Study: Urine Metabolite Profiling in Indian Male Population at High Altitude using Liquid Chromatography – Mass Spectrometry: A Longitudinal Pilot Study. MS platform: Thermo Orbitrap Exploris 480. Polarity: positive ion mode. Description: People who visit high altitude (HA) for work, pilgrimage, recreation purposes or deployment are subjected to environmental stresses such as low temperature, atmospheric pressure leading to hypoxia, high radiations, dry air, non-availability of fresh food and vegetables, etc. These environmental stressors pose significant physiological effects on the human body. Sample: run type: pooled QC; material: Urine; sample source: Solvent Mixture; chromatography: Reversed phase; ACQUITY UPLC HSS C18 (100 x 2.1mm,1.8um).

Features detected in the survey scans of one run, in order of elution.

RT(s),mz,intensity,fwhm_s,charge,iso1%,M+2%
262,174.113,1.1e7,5,1,8,-
262,346.114,9.1e6,5,-,-,-
262,160.097,9.0e6,6,1,6,-
262,127.039,6.1e6,6,-,-,-
262,171.065,4.9e6,4,-,-,-
262,214.054,2.5e6,4,-,-,-
262,375.188,2.3e6,4,-,-,-
262,223.100,2.3e6,5,-,-,-
262,393.170,2.3e6,4,-,-,-
263,213.124,2.8e6,7,-,-,-
263,531.151,2.2e6,4,-,-,-
263,107.049,2.0e6,5,-,-,-
264,330.082,2.0e7,5,1,16,-
264,344.207,1.0e7,4,-,-,-
264,280.122,3.7e6,4,-,-,-
264,412.157,3.5e6,4,-,-,-
264,290.160,2.4e6,5,-,-,-
264,154.086,2.2e6,4,-,-,-
265,326.145,7.6e6,5,-,-,-
265,169.050,6.8e6,5,-,-,-
265,369.151,6.2e6,4,-,-,-
265,726.834,5.0e6,6,2,79,-
265,238.119,4.9e6,4,-,-,-
265,362.109,3.7e6,5,-,-,-
265,215.139,3.6e6,6,-,-,-
265,291.108,3.4e6,7,-,-,-
265,136.062,3.4e6,4,-,-,-
265,168.113,3.1e6,5,-,-,-
265,367.151,3.0e6,10,-,-,-
265,151.087,3.0e6,4,-,-,-
265,587.206,2.7e6,5,-,-,-
265,133.086,2.6e6,5,-,-,-
265,210.124,2.3e6,4,-,-,-
265,345.082,2.2e6,4,-,-,-
266,326.087,2.0e7,4,1,16,-
266,150.055,1.9e7,4,1,8,-
266,132.045,1.8e7,3,1,10,-
266,229.119,1.5e7,4,1,11,-
266,238.057,1.0e7,5,-,-,-
266,572.209,9.6e6,4,-,-,-
266,530.185,8.9e6,4,1,18,-
266,343.114,8.6e6,4,1,11,-
266,196.046,6.5e6,6,-,-,-
266,329.120,6.5e6,6,-,-,-
266,348.070,6.4e6,4,-,-,-
266,306.044,6.3e6,6,-,-,-
266,333.076,4.9e6,4,-,-,-
266,385.234,3.7e6,5,-,-,-
266,201.033,2.9e6,4,-,-,-
266,368.098,2.9e6,4,-,-,-
266,252.135,2.8e6,5,-,-,-
266,185.117,2.6e6,9,-,-,-
266,313.213,2.5e6,6,-,-,-
266,397.122,2.5e6,4,-,-,-
266,157.086,2.4e6,13,-,-,-
266,285.062,2.4e6,5,-,-,-
266,301.176,2.2e6,4,-,-,-
267,286.140,1.5e7,5,1,12,-
267,266.052,9.3e6,5,-,-,-
267,163.050,8.6e6,5,-,-,-
267,327.155,5.8e6,5,-,-,-
267,201.124,4.8e6,5,-,-,-
267,124.039,4.5e6,5,-,-,-
267,261.091,3.4e6,6,-,-,-
267,240.123,2.5e6,7,-,-,-
267,412.164,2.0e6,6,-,-,-
267,182.058,2.0e6,5,-,-,-
268,130.050,6.5e6,26,-,-,-
268,268.118,6.3e6,6,1,16,-
268,399.213,5.6e6,4,1,21,-
268,267.134,4.4e6,6,-,-,-
268,307.127,4.0e6,6,-,-,-
268,113.060,4.0e6,6,-,-,-
268,269.150,4.0e6,5,-,-,-
268,239.149,3.6e6,4,-,-,-
268,297.145,2.9e6,5,-,-,-
268,315.156,2.5e6,5,-,-,-
269,114.091,9.2e6,5,-,-,-
269,160.097,9.0e6,5,-,-,-
269,216.123,7.5e6,5,1,9,-
269,164.038,6.8e6,6,-,-,-
269,165.055,6.7e6,5,-,-,-
269,151.076,6.0e6,5,-,-,-
269,197.092,5.2e6,7,-,-,-
269,280.049,4.5e6,6,-,-,-
269,142.086,3.9e6,6,-,-,-
269,118.086,3.6e6,13,-,-,-
269,234.080,3.0e6,5,-,-,-
269,362.145,2.7e6,5,-,-,-
269,198.113,2.4e6,9,-,-,-
269,141.055,2.2e6,6,-,-,-
269,225.113,2.2e6,7,-,-,-
270,474.174,1.7e7,4,1,20,-
270,302.160,1.2e7,9,1,14,-
270,197.129,7.6e6,5,-,-,-
270,311.161,4.8e6,5,-,-,-
270,348.177,3.8e6,6,-,-,-
270,1137.378,3.4e6,5,-,-,-
270,321.181,2.8e6,4,-,-,-
270,243.123,2.7e6,6,-,-,-
270,458.189,2.3e6,4,-,-,-
270,281.106,2.2e6,5,-,-,-
270,122.027,2.2e6,6,-,-,-
270,202.054,2.2e6,5,-,-,-
270,341.081,2.2e6,4,-,-,-
271,203.092,1.8e7,4,-,-,-
271,192.106,8.1e6,5,-,-,-
271,394.135,5.7e6,5,-,-,-
271,276.054,5.6e6,5,-,-,-
271,244.155,4.7e6,5,-,-,-
271,338.088,4.1e6,5,-,-,-
271,156.113,3.8e6,4,-,-,-
271,383.218,3.7e6,5,-,-,-
271,128.107,3.6e6,5,-,-,-
271,200.092,3.4e6,7,-,-,-
271,376.125,3.3e6,5,-,-,-
271,129.066,3.1e6,13,-,-,-
271,147.077,3.0e6,6,-,-,-
271,253.116,2.9e6,5,-,-,-
271,189.124,2.3e6,4,-,-,-
271,387.188,2.1e6,5,-,-,-
271,444.210,2.0e6,4,-,-,-
272,205.096,1.4e7,8,-,-,-
272,288.181,1.2e7,10,1,16,-
272,253.129,1.0e7,4,1,10,-
272,298.186,6.7e6,4,-,-,-
272,294.101,5.9e6,5,-,-,-
272,395.095,5.0e6,5,-,-,-
272,275.110,4.7e6,4,-,-,-
272,182.081,4.4e6,5,-,-,-
272,609.779,3.8e6,5,2,50,-
272,132.102,3.5e6,5,-,-,-
272,243.171,3.0e6,4,-,-,-
272,270.155,2.9e6,4,-,-,-
272,192.069,2.6e6,5,-,-,-
272,244.118,2.3e6,5,-,-,-
273,229.155,1.9e7,8,1,12,-
273,326.088,1.7e7,4,1,17,-
273,226.071,1.0e7,4,-,-,-
273,132.045,1.0e7,4,-,-,-
273,129.055,6.6e6,5,-,-,-
273,274.165,6.0e6,6,1,16,-
273,348.070,5.2e6,4,-,-,-
273,316.176,4.4e6,4,-,-,-
273,171.065,4.0e6,5,-,-,-
273,343.114,3.6e6,4,-,-,-
273,290.197,3.3e6,4,-,-,-
273,435.225,3.0e6,5,-,-,-
273,346.187,2.2e6,4,-,-,-
273,442.208,2.2e6,5,-,-,-
273,209.139,2.2e6,3,-,-,-
274,318.166,9.0e6,6,1,11,-
274,561.277,6.0e6,4,-,-,-
274,553.194,4.8e6,4,-,-,-
274,671.202,3.5e6,4,-,-,-
275,170.060,1.3e7,4,-,-,-
275,144.081,1.1e7,4,1,13,-
275,576.183,1.1e7,4,1,30,51
275,118.065,7.9e6,5,-,-,-
275,409.188,5.3e6,5,-,-,-
275,581.235,4.7e6,5,1,38,-
275,196.061,4.1e6,6,1,20,-
275,143.073,3.3e6,4,-,-,-
275,132.081,3.2e6,4,-,-,-
275,160.076,3.2e6,5,-,-,-
275,234.134,3.1e6,7,-,-,-
275,498.191,2.5e6,4,-,-,-
275,130.065,2.4e6,6,-,-,-
275,249.109,2.3e6,5,-,-,-
275,238.108,2.0e6,7,-,-,-
275,218.085,2.0e6,4,-,-,-
276,326.160,1.9e7,5,1,16,-
276,171.065,1.6e7,5,1,10,-
276,601.272,1.4e7,4,-,-,-
276,284.113,1.2e7,5,1,17,-
276,265.119,9.8e6,6,1,17,-
276,111.044,7.9e6,5,-,-,-
276,414.199,6.9e6,5,-,-,-
276,171.056,4.9e6,5,-,-,-
276,302.137,4.7e6,4,-,-,-
276,338.135,4.1e6,6,-,-,-
276,226.372,3.5e6,4,-,-,-
276,339.096,3.2e6,5,-,-,-
276,286.165,3.2e6,12,-,-,-
276,227.032,2.8e6,4,-,-,-
276,153.055,2.6e6,5,-,-,-
276,529.288,2.4e6,5,-,-,-
276,469.219,2.4e6,4,-,-,-
276,135.044,2.2e6,5,-,-,-
276,266.103,2.2e6,5,-,-,-
276,256.118,2.0e6,8,-,-,-
277,560.188,1.4e7,4,-,-,-
277,290.160,6.5e6,5,-,-,-
277,491.251,3.8e6,5,-,-,-
277,289.090,3.6e6,4,-,-,-
277,152.034,2.9e6,5,-,-,-
277,215.176,2.5e6,4,-,-,-
277,428.192,2.3e6,4,-,-,-
278,326.038,1.6e7,4,-,-,-
278,180.066,1.2e7,6,1,11,-
